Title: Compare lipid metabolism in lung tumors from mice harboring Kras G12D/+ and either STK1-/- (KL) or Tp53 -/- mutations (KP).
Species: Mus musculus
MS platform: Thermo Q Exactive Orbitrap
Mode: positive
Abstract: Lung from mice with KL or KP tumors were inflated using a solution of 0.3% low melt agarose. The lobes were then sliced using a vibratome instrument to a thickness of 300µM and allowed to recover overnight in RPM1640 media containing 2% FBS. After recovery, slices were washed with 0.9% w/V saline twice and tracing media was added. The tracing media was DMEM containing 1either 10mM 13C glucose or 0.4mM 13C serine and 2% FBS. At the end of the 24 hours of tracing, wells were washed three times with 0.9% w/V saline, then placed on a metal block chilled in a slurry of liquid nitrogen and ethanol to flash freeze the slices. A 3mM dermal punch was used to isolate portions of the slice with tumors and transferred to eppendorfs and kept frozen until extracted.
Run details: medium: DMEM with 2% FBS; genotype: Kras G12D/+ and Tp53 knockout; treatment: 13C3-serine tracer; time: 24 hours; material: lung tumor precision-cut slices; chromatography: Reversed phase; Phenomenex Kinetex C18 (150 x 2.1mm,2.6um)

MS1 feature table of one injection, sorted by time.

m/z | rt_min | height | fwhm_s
802.633 | 14.31 | 4.3e6 | 8
686.585 | 14.31 | 3.8e6 | 6
944.718 | 14.31 | 1.8e6 | 18
1316.207 | 14.31 | 1.6e6 | 10
653.663 | 14.31 | 1.2e6 | 6
876.660 | 14.31 | 6.7e5 | 17
669.628 | 14.32 | 2.2e6 | 16
1578.374 | 14.32 | 2.1e6 | 9
1575.364 | 14.32 | 1.7e6 | 9
687.548 | 14.32 | 7.4e5 | 8
672.577 | 14.33 | 3.7e6 | 20
652.659 | 14.33 | 1.3e6 | 7
769.701 | 14.33 | 6.3e5 | 7
816.719 | 14.34 | 6.7e6 | 5
740.619 | 14.35 | 6.4e5 | 10
597.545 | 14.36 | 1.8e6 | 6
771.648 | 14.36 | 7.7e5 | 11
619.527 | 14.36 | 4.9e6 | 5
952.834 | 14.36 | 3.7e6 | 15
790.692 | 14.36 | 3.4e6 | 10
902.761 | 14.36 | 2.9e6 | 16
836.696 | 14.36 | 2.7e6 | 5
943.715 | 14.36 | 2.5e6 | 25
866.662 | 14.36 | 9.8e5 | 13
652.587 | 14.36 | 7.8e5 | 9
858.739 | 14.37 | 3.1e6 | 5
877.726 | 14.37 | 2.6e6 | 13
956.846 | 14.37 | 2.5e6 | 18
852.684 | 14.37 | 2.2e6 | 6
649.595 | 14.37 | 1.7e6 | 5
617.550 | 14.37 | 8.5e5 | 7
958.787 | 14.38 | 3.6e6 | 15
889.727 | 14.38 | 9.7e5 | 9
678.619 | 14.38 | 6.6e5 | 16
828.648 | 14.39 | 6.3e6 | 7
961.796 | 14.39 | 5.9e6 | 14
578.521 | 14.39 | 1.7e6 | 7
628.551 | 14.39 | 1.5e6 | 6
706.670 | 14.39 | 1.4e6 | 6
881.740 | 14.39 | 1.3e6 | 4
